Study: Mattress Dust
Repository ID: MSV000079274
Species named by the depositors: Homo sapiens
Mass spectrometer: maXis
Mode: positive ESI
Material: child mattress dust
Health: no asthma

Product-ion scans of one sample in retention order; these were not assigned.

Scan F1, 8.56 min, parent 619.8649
103.053 [12]
105.070 [100]
106.073 [19]
111.044 [11]
133.086 [12]
170.090 [11]
243.116 [14]
251.144 [12]
271.152 [13]
287.146 [25]
309.162 [12]
347.180 [19]
353.179 [16]
375.201 [18]
419.217 [16]
463.251 [14]
507.279 [16]
595.325 [16]

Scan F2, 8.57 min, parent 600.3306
105.071 [28]
106.074 [6]
141.049 [3]
199.091 [4]
243.120 [4]
259.121 [4]
271.153 [5]
287.146 [3]
315.178 [4]
331.173 [8]
375.198 [7]
391.193 [4]
413.190 [5]
428.210 [4]
463.254 [4]
597.321 [3]
598.326 [4]
600.328 [100]

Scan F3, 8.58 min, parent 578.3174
105.069 [23]
106.072 [4]
243.121 [5]
257.136 [4]
271.153 [5]
317.154 [4]
331.172 [5]
347.169 [5]
375.198 [4]
419.231 [5]
428.208 [7]
435.219 [4]
507.281 [5]
526.270 [4]
575.413 [65]
575.803 [7]
576.419 [41]
578.314 [100]

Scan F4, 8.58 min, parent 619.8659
105.070 [100]
106.073 [15]
177.111 [9]
199.094 [9]
200.099 [7]
225.129 [8]
227.124 [7]
271.152 [14]
273.134 [10]
287.148 [15]
309.160 [7]
331.176 [11]
375.203 [9]
391.195 [8]
419.226 [15]
463.258 [17]
507.281 [7]
611.331 [7]

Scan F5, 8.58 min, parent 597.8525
105.070 [100]
156.078 [12]
199.094 [11]
215.094 [11]
225.129 [11]
243.121 [12]
251.140 [13]
271.148 [14]
287.147 [14]
303.140 [12]
331.177 [10]
375.199 [22]
383.199 [13]
391.194 [13]
413.191 [10]
419.224 [19]
463.246 [15]
507.278 [10]

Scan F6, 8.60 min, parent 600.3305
105.070 [13]
106.075 [3]
155.067 [3]
243.123 [9]
257.135 [4]
271.152 [7]
287.149 [8]
331.172 [4]
375.200 [5]
383.199 [4]
391.193 [4]
428.211 [7]
463.249 [3]
479.253 [5]
551.299 [4]
597.812 [5]
598.406 [4]
600.328 [100]

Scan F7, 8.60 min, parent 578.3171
105.069 [37]
199.094 [8]
215.087 [8]
271.149 [9]
287.144 [10]
303.140 [5]
331.168 [9]
353.185 [6]
361.182 [8]
391.192 [5]
419.228 [5]
428.217 [10]
507.278 [8]
575.302 [8]
575.415 [89]
576.309 [6]
576.416 [86]
578.314 [100]

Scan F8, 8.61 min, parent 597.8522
105.070 [100]
106.071 [16]
133.086 [14]
199.092 [9]
228.134 [9]
243.125 [10]
251.144 [20]
253.156 [10]
271.152 [16]
287.145 [16]
288.150 [9]
329.186 [9]
375.196 [20]
428.211 [9]
429.211 [10]
507.278 [8]
548.288 [9]
567.299 [11]

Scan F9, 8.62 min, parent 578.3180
103.052 [5]
105.070 [20]
106.073 [5]
186.088 [5]
199.096 [7]
202.081 [5]
243.120 [7]
271.149 [10]
287.146 [16]
419.226 [10]
428.207 [5]
463.263 [7]
507.280 [6]
523.270 [5]
575.416 [63]
575.808 [6]
576.415 [40]
578.312 [100]

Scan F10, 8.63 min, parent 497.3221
133.086 [5]
144.076 [8]
166.086 [6]
221.137 [5]
427.212 [5]
494.317 [6]
494.803 [5]
497.321 [100]

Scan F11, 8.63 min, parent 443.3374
309.278 [35]
310.282 [11]
311.284 [2]
443.336 [100]

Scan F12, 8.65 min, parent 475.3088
133.084 [7]
144.073 [8]
177.111 [9]
311.295 [16]
333.186 [7]
472.802 [12]
473.348 [24]
475.305 [100]

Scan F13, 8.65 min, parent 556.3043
105.071 [31]
184.108 [6]
199.096 [8]
216.100 [6]
233.066 [7]
243.118 [10]
271.155 [7]
287.152 [11]
391.190 [6]
414.188 [8]
419.223 [6]
428.214 [11]
507.276 [7]
551.299 [8]
552.304 [9]
553.273 [6]
553.787 [7]
556.299 [100]

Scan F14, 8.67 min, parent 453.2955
133.085 [5]
144.077 [5]
451.788 [5]
453.290 [100]

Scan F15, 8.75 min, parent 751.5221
751.518 [100]

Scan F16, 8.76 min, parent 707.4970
133.087 [2]
707.492 [100]

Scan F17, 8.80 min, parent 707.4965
707.492 [100]

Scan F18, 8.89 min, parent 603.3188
483.369 [10]
484.376 [2]
523.364 [3]
601.386 [3]
603.320 [100]

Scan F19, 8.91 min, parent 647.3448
527.396 [9]
614.399 [8]
644.360 [5]
647.343 [100]

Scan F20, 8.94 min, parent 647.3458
527.394 [5]
647.342 [100]

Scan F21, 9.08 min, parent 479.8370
133.083 [71]
177.112 [100]

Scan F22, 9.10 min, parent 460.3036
310.313 [9]
377.211 [9]
460.302 [100]

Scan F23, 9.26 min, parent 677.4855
283.265 [3]
677.483 [100]

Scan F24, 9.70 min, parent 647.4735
647.470 [100]

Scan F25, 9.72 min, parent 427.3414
339.324 [30]
340.335 [6]
427.338 [100]

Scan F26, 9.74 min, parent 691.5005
691.494 [100]

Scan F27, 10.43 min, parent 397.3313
214.258 [2]
397.329 [100]

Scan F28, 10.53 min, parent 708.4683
133.087 [5]
144.075 [11]
177.110 [9]
221.140 [6]
377.209 [7]
708.461 [100]

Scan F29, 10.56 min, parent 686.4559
144.076 [7]
166.088 [5]
177.110 [9]
188.100 [6]
686.450 [100]

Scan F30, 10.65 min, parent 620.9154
116.017 [9]
166.082 [7]
377.219 [7]
620.907 [100]

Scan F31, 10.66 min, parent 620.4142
133.083 [6]
144.075 [6]
166.089 [5]
377.216 [5]
620.410 [100]

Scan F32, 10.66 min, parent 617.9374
133.087 [35]
144.075 [100]
166.088 [32]
177.114 [62]
221.133 [47]
615.444 [80]

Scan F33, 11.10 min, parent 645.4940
645.407 [2]
645.491 [100]

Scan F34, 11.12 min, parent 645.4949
644.481 [2]
645.494 [100]

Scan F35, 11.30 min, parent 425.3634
424.487 [11]
425.360 [100]
425.492 [3]
